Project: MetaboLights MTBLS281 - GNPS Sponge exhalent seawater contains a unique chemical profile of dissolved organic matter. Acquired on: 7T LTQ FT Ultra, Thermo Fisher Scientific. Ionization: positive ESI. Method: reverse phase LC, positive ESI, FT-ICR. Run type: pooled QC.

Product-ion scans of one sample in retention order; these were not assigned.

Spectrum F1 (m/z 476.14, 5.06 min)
210.881(2)
301.282(2)
307.113(2)
316.152(3)
317.333(2)
388.095(3)
389.386(2)
394.356(2)
396.234(4)
397.159(3)
399.273(2)
402.165(2)
405.216(2)
412.211(5)
412.923(8)
414.069(6)
415.106(3)
416.222(6)
416.868(3)
423.190(4)
429.190(4)
430.091(12)
431.278(13)
432.244(9)
439.265(3)
440.129(19)
440.934(27)
443.124(3)
445.505(3)
448.095(3)
449.246(3)
457.135(49)
458.185(100)
459.048(52)
460.249(2)
466.568(5)

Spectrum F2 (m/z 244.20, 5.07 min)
126.089(3)
158.028(3)
168.151(8)
171.800(3)
173.053(3)
182.130(9)
184.064(4)
185.134(4)
198.018(8)
199.149(7)
200.146(6)
201.146(3)
208.175(4)
212.118(4)
213.000(6)
216.079(6)
217.163(2)
226.064(61)
227.039(100)
235.137(3)

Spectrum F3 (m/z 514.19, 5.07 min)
384.022(2)
417.159(3)
424.939(6)
426.688(3)
433.003(2)
433.970(2)
442.336(3)
451.371(3)
452.007(4)
453.284(2)
454.050(3)
460.923(11)
467.845(7)
469.175(4)
470.066(14)
471.166(4)
478.054(26)
478.850(22)
480.760(3)
483.076(6)
495.152(7)
496.121(100)
496.982(62)
505.033(4)

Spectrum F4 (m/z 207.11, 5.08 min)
119.077(3)
121.891(2)
123.116(3)
133.069(2)
134.992(3)
137.053(3)
139.014(2)
143.090(3)
147.084(10)
148.138(4)
148.867(2)
150.068(3)
150.918(6)
161.074(12)
161.941(8)
162.924(13)
165.047(13)
179.027(20)
179.982(2)
189.010(100)
190.006(21)
192.096(5)

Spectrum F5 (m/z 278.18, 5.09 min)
149.930(4)
151.116(3)
152.064(3)
164.023(2)
188.084(2)
190.036(4)
192.156(5)
203.973(4)
204.957(3)
206.066(2)
214.182(4)
215.982(6)
217.060(3)
218.133(8)
219.147(5)
220.156(6)
232.150(15)
233.097(5)
234.075(18)
235.129(4)
236.052(6)
242.075(9)
242.982(4)
250.157(5)
260.104(100)
261.177(19)

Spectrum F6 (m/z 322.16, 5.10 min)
164.169(2)
191.102(3)
192.186(11)
207.793(3)
222.192(2)
232.208(3)
233.124(2)
234.057(4)
236.215(2)
242.272(2)
248.126(3)
260.152(6)
261.124(3)
262.143(5)
263.139(2)
264.122(4)
276.094(15)
277.217(5)
278.192(14)
279.282(2)
286.179(10)
287.097(5)
292.271(3)
294.256(7)
304.148(100)
305.042(28)

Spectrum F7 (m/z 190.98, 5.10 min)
83.053(3)
87.921(2)
99.863(3)
101.135(3)
102.976(3)
106.081(10)
108.908(5)
116.082(3)
119.094(6)
120.921(8)
127.015(7)
128.973(2)
130.044(8)
131.078(5)
134.876(7)
135.954(5)
137.982(3)
144.088(4)
145.026(17)
145.916(3)
147.137(2)
148.112(30)
148.962(17)
149.868(91)
152.040(3)
159.124(7)
162.154(9)
163.110(37)
164.088(6)
169.844(3)
172.074(20)
172.986(100)
174.065(23)
176.156(3)
189.165(5)

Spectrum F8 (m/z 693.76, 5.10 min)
284.157(8)
337.837(4)
346.105(6)
352.224(5)
353.332(4)
382.083(4)
429.292(5)
443.971(4)
485.184(4)
488.299(12)
489.205(8)
547.308(4)
560.153(4)
561.086(4)
585.286(4)
596.301(7)
603.234(4)
603.980(4)
620.047(4)
622.839(11)
627.091(7)
632.142(15)
639.767(6)
648.708(18)
649.326(23)
650.255(14)
652.156(7)
656.588(7)
657.212(8)
658.176(18)
659.045(7)
661.056(4)
675.091(100)
676.061(87)
677.134(15)
684.841(4)

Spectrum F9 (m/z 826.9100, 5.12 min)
301.924(9)
314.347(8)
341.260(12)
342.067(25)
406.867(7)
412.087(15)
412.867(6)
415.257(7)
447.493(9)
492.056(10)
529.569(8)
530.247(7)
559.390(8)
566.317(12)
570.957(7)
624.526(9)
634.388(14)
639.036(7)
663.238(9)
681.270(7)
696.944(13)
700.317(15)
745.223(22)
765.054(18)
773.038(13)
776.757(7)
783.492(17)
789.950(20)
790.778(33)
791.488(10)
796.185(11)
799.002(8)
808.092(100)
809.054(90)
809.677(16)
810.273(29)

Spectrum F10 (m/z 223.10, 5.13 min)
72.878(7)
101.964(33)
102.951(7)
129.935(5)
146.912(2)
148.000(100)
148.963(34)
157.953(3)
159.120(2)
162.009(2)
163.099(4)
164.005(4)
177.037(8)
178.072(2)
179.169(5)
180.039(7)
181.000(5)
195.039(3)
204.003(21)
204.963(28)
205.866(5)

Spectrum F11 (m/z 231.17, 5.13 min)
71.907(47)
85.994(5)
96.933(2)
97.999(3)
106.126(2)
109.984(2)
112.015(2)
114.041(4)
115.063(6)
126.108(3)
126.960(7)
128.031(3)
131.958(15)
143.984(3)
145.094(6)
146.084(5)
154.118(8)
156.918(2)
160.870(3)
170.009(7)
171.049(6)
171.973(3)
185.178(24)
186.131(9)
187.065(7)
188.176(5)
189.008(7)
190.127(4)
195.143(5)
199.945(3)
203.061(27)
203.938(5)
213.046(100)
214.196(39)
216.189(6)
222.059(8)

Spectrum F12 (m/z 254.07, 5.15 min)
83.925(11)
101.981(100)
113.966(2)
130.026(8)
148.053(6)
158.059(2)
161.971(9)
170.029(4)
179.900(43)
193.994(3)
208.097(5)
211.904(5)
218.026(2)
235.139(19)
236.090(32)
237.057(5)

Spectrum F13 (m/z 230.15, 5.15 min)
83.908(15)
85.991(4)
95.875(17)
96.906(23)
97.882(4)
101.911(4)
107.900(5)
110.980(9)
111.876(16)
113.874(53)
125.098(4)
126.025(24)
127.037(4)
128.108(6)
141.974(6)
144.061(7)
147.944(5)
152.022(12)
153.048(8)
154.123(11)
166.097(5)
167.176(5)
168.032(10)
170.059(21)
170.965(4)
182.101(5)
184.153(16)
186.067(10)
186.959(5)
188.046(7)
194.137(17)
195.155(8)
197.991(4)
202.023(7)
212.088(100)
213.008(22)

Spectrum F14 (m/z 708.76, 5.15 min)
300.332(9)
326.940(10)
330.294(9)
338.358(14)
350.217(11)
370.216(7)
383.091(6)
401.258(12)
437.421(7)
514.191(10)
562.105(9)
577.112(11)
592.607(14)
601.393(7)
604.307(10)
617.189(11)
619.393(25)
626.336(8)
628.002(9)
643.276(9)
646.279(17)
648.219(8)
654.262(20)
655.108(9)
662.206(10)
662.837(7)
664.081(24)
665.393(39)
672.226(9)
673.024(60)
677.005(25)
689.933(92)
690.456(100)
691.301(78)
698.322(9)
699.499(23)

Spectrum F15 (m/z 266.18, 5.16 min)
114.021(3)
131.993(4)
136.127(2)
137.960(3)
163.998(3)
166.206(2)
176.215(2)
179.941(3)
192.132(6)
203.059(3)
204.190(5)
206.017(5)
207.113(4)
209.972(4)
220.088(15)
221.104(6)
222.059(13)
223.050(3)
230.126(8)
234.101(3)
238.123(5)
248.071(100)
249.032(10)
266.176(25)

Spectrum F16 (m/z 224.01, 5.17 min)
74.930(3)
75.928(5)
85.003(2)
101.962(39)
103.007(16)
119.953(7)
130.037(5)
130.949(5)
131.990(2)
138.987(2)
147.974(75)
148.999(73)
149.941(100)
158.055(3)
159.104(3)
161.969(3)
163.019(6)
164.019(7)
165.030(3)
177.129(5)
178.044(15)
179.147(7)
179.997(4)
180.928(7)
181.962(6)
182.979(4)
187.990(2)
195.172(2)
196.099(2)
205.093(29)
206.048(67)
206.990(4)

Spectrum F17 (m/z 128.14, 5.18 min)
58.993(3)
71.913(13)
86.076(2)
87.019(2)
100.127(5)
100.950(11)
109.892(8)
110.995(100)

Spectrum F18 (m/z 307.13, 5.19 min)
124.036(3)
150.971(3)
180.150(2)
201.082(4)
203.128(2)
205.979(4)
218.982(7)
220.093(3)
221.157(3)
232.138(5)
235.239(2)
236.134(4)
243.134(13)
244.116(7)
245.216(13)
245.998(3)
247.113(4)
248.043(5)
260.272(4)
261.153(16)
262.089(14)
263.229(15)
263.987(3)
265.110(2)
270.227(3)
271.171(9)
272.188(4)
274.136(3)
277.007(4)
278.109(3)
278.919(7)
288.175(25)
289.048(100)
290.228(27)
291.255(2)
298.690(3)

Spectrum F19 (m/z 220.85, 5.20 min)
96.935(2)
123.059(3)
129.088(7)
136.048(18)
136.994(2)
140.011(2)
146.002(4)
147.120(4)
150.098(6)
150.842(3)
156.962(3)
160.088(14)
161.045(8)
162.150(7)
164.088(16)
164.984(5)
174.135(10)
175.149(13)
176.069(13)
177.145(17)
178.086(10)
179.021(26)
180.017(2)
185.062(3)
188.140(7)
189.103(6)
190.846(8)
192.153(13)
193.007(4)
198.078(3)
202.050(57)
203.082(100)
204.082(14)
205.223(6)
211.951(2)

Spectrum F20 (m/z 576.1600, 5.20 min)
429.269(3)
449.159(2)
459.146(3)
469.320(2)
470.118(4)
476.188(2)
478.033(3)
493.338(2)
494.150(3)
496.009(4)
501.652(2)
504.773(4)
508.949(3)
510.233(4)
512.231(5)
513.092(5)
513.897(3)
514.450(3)
515.163(2)
516.307(3)
523.102(10)
529.737(7)
530.928(5)
531.444(4)
532.221(7)
538.859(3)
539.414(5)
540.142(16)
540.938(25)
542.915(6)
544.342(3)
553.699(3)
557.159(19)
558.125(100)
559.034(44)
566.898(5)

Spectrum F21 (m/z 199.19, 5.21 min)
69.995(8)
82.023(7)
82.919(9)
84.060(15)
85.027(6)
95.962(6)
96.912(14)
98.094(5)
98.990(3)
100.009(7)
101.996(5)
108.002(9)
111.005(9)
112.001(8)
114.087(4)
115.043(7)
116.071(16)
121.138(10)
122.152(9)
123.989(4)
125.114(10)
129.163(8)
138.012(7)
139.049(15)
140.924(6)
153.057(21)
155.057(4)
157.033(13)
157.962(36)
163.075(32)
163.804(3)
167.106(6)
170.889(10)
181.064(100)
182.022(17)
190.160(15)

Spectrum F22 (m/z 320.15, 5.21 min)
230.127(9)
234.124(2)
246.153(4)
258.099(9)
260.134(3)
274.048(8)
275.190(2)
276.068(6)
284.126(10)
285.112(3)
292.097(3)
302.116(100)
302.990(14)

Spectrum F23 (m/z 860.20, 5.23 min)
378.201(19)
390.073(23)
413.174(10)
415.785(23)
460.864(11)
465.315(21)
475.448(21)
522.246(43)
541.111(11)
542.383(24)
621.090(16)
625.893(14)
632.139(35)
639.957(38)
660.702(44)
672.379(9)
682.538(10)
702.121(9)
714.411(37)
728.036(11)
733.072(14)
736.347(23)
754.334(16)
785.186(35)
795.935(18)
814.060(16)
816.203(22)
817.336(8)
824.841(23)
825.450(19)
836.097(33)
840.856(45)
841.405(51)
841.973(100)
842.483(52)
850.856(60)

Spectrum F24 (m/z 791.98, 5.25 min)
250.225(15)
328.328(12)
340.248(7)
351.074(6)
438.899(6)
448.400(9)
459.033(9)
463.135(12)
490.012(6)
497.083(7)
556.266(11)
559.236(6)
590.323(8)
592.104(9)
641.536(8)
643.149(8)
645.947(7)
662.557(13)
668.304(6)
675.002(10)
685.865(9)
716.391(8)
718.530(7)
730.074(9)
737.930(14)
747.194(23)
748.121(6)
754.788(8)
755.662(14)
756.443(36)
764.268(18)
769.246(11)
770.504(6)
773.238(86)
774.047(100)
774.785(35)

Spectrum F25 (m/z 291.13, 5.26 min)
128.140(3)
166.044(5)
168.130(2)
187.159(3)
199.977(2)
201.997(2)
216.036(3)
229.068(3)
230.000(3)
231.116(4)
245.028(5)
246.044(8)
247.091(13)
248.071(3)
263.184(4)
272.151(11)
273.112(100)
274.093(14)

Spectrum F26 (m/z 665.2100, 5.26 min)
279.327(3)
322.305(4)
393.168(7)
440.009(4)
479.220(4)
532.518(6)
567.176(4)
573.915(3)
575.045(3)
582.333(3)
583.184(4)
584.088(4)
584.982(11)
589.048(5)
590.347(3)
591.352(3)
593.183(7)
593.873(5)
600.680(3)
602.061(3)
603.144(7)
606.094(7)
610.947(5)
620.425(3)
621.250(20)
621.893(8)
629.019(9)
630.132(11)
632.720(3)
637.104(4)
639.419(5)
643.640(6)
646.308(10)
647.079(100)
648.207(29)
656.280(7)

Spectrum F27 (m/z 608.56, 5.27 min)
283.316(5)
330.399(4)
347.153(3)
360.192(4)
388.351(4)
394.238(4)
416.232(4)
437.102(4)
462.311(4)
476.257(5)
497.130(4)
498.722(6)
500.899(4)
502.414(4)
527.402(4)
532.339(4)
544.250(5)
546.166(10)
546.808(7)
548.488(6)
549.087(6)
555.096(11)
555.630(4)
562.216(11)
563.058(4)
564.145(18)
565.093(20)
567.578(7)
571.996(17)
572.667(4)
573.188(20)
576.153(4)
577.357(8)
590.103(100)
591.102(97)
599.793(11)

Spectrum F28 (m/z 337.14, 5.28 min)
258.916(2)
263.210(3)
264.193(2)
273.099(3)
275.097(4)
276.087(3)
277.008(5)
278.134(4)
291.128(15)
292.091(7)
293.127(10)
294.051(3)
301.109(12)
302.126(3)
307.070(3)
308.152(2)
309.202(2)
318.184(11)
319.027(100)
320.084(27)
328.715(3)

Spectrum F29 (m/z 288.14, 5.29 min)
136.010(3)
138.016(4)
151.075(4)
168.027(46)
174.128(3)
188.166(3)
216.275(3)
226.025(3)
228.103(3)
230.126(2)
234.119(19)
242.127(6)
243.114(3)
244.019(13)
252.141(36)
269.023(4)
270.080(100)
271.014(11)

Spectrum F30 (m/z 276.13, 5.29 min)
174.001(2)
176.058(3)
178.089(3)
184.205(2)
185.170(3)
186.040(2)
187.869(3)
189.130(2)
189.901(6)
192.170(2)
198.253(5)
200.035(3)
202.185(4)
204.122(3)
212.089(3)
214.109(25)
215.041(2)
216.023(13)
217.109(6)
218.107(4)
230.152(13)
231.068(6)
232.101(31)
233.025(12)
235.075(3)
240.140(11)
241.073(4)
244.223(8)
245.271(4)
246.225(2)
248.195(8)
257.180(2)
258.047(100)
259.051(31)
261.134(6)

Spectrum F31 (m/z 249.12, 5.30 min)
96.888(2)
97.943(4)
160.982(2)
163.158(4)
164.027(3)
165.119(2)
174.082(2)
175.056(4)
180.134(3)
188.076(5)
189.061(10)
190.027(5)
190.834(3)
202.088(3)
203.097(17)
204.085(10)
205.166(15)
205.931(7)
207.110(3)
212.060(2)
213.052(4)
217.157(5)
220.021(2)
221.004(8)
230.172(11)
231.060(100)
232.160(14)
240.183(5)

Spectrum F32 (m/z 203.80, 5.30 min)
83.920(4)
105.133(5)
113.974(4)
116.003(2)
126.085(13)
128.033(2)
129.000(7)
130.027(10)
131.003(2)
132.090(6)
132.998(7)
136.172(3)
142.047(7)
143.040(10)
144.072(23)
146.141(2)
148.115(4)
157.157(7)
158.065(13)
158.994(9)
159.975(29)
160.899(21)
162.063(27)
163.102(6)
167.947(9)
171.022(3)
171.952(3)
174.147(3)
175.070(27)
175.923(14)
184.958(56)
186.044(100)
187.116(20)
188.166(6)
189.119(19)
202.092(5)

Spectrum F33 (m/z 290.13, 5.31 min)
150.989(5)
168.142(36)
169.147(6)
188.161(2)
216.103(4)
218.112(3)
228.143(4)
230.185(10)
231.087(5)
234.089(13)
235.229(3)
244.161(10)
245.139(4)
246.073(7)
252.088(20)
253.121(3)
254.178(6)
254.878(3)
271.107(12)
272.124(100)
272.994(17)
281.138(2)
290.133(33)

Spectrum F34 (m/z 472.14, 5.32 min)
315.193(3)
325.973(2)
348.389(2)
358.809(2)
372.878(2)
373.922(2)
383.126(4)
383.900(2)
386.081(3)
391.175(3)
392.082(9)
395.970(3)
399.290(5)
408.186(11)
409.024(8)
410.204(6)
411.215(6)
412.245(3)
418.007(4)
418.987(6)
425.124(6)
426.122(14)
427.092(11)
427.884(4)
428.391(6)
429.324(9)
435.093(16)
436.147(33)
436.987(32)
440.214(5)
442.997(2)
444.436(3)
453.212(62)
454.133(100)
454.956(63)
462.823(3)

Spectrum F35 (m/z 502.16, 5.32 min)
157.108(3)
327.286(2)
368.185(2)
385.258(2)
412.152(2)
413.104(5)
421.079(3)
422.165(3)
423.348(3)
425.080(2)
430.499(5)
438.460(4)
439.219(4)
440.172(7)
442.162(6)
448.083(2)
449.024(12)
456.327(5)
457.260(4)
458.147(14)
459.236(4)
464.962(3)
466.164(15)
467.014(58)
470.233(3)
471.880(2)
474.108(4)
483.195(12)
484.161(100)
485.038(54)
493.200(7)

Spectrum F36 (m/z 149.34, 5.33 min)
59.054(2)
72.960(5)
78.889(3)
87.046(4)
88.036(3)
102.040(3)
102.957(10)
103.945(10)
104.975(15)
107.077(21)
107.990(14)
121.090(55)
122.116(8)
125.942(6)
130.035(5)
131.013(100)
132.044(65)
133.035(6)
139.852(5)

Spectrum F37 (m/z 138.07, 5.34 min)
69.061(6)
69.944(30)
71.944(5)
79.961(5)
80.997(10)
82.047(12)
82.972(4)
84.054(2)
93.955(9)
95.027(38)
95.925(54)
96.940(54)
98.109(14)
99.865(9)
107.989(7)
110.949(96)
120.018(100)
120.986(82)
125.989(7)

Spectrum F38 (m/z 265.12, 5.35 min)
191.075(5)
203.102(3)
204.141(3)
205.088(4)
219.143(12)
220.128(3)
221.096(19)
221.832(2)
223.068(2)
229.106(6)
235.138(6)
237.124(8)
246.188(3)
247.067(100)
248.083(18)

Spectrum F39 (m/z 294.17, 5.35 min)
206.250(2)
220.139(3)
230.169(13)
232.049(5)
234.104(5)
248.089(11)
249.101(4)
250.099(9)
251.142(3)
258.122(8)
264.236(2)
266.295(3)
275.123(3)
276.122(100)
277.063(18)

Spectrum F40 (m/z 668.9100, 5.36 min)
390.132(5)
412.297(7)
420.008(4)
507.960(6)
527.321(4)
537.099(7)
553.080(4)
565.066(8)
579.072(15)
580.621(9)
581.471(13)
588.182(5)
591.196(7)
597.327(7)
604.266(6)
606.962(8)
607.494(8)
614.739(5)
615.790(5)
616.936(10)
619.940(5)
621.207(4)
624.095(19)
625.392(22)
626.646(4)
632.109(18)
632.927(30)
634.120(18)
638.783(4)
640.038(7)
641.581(11)
647.814(5)
650.093(87)
651.075(100)
651.948(4)
659.289(8)
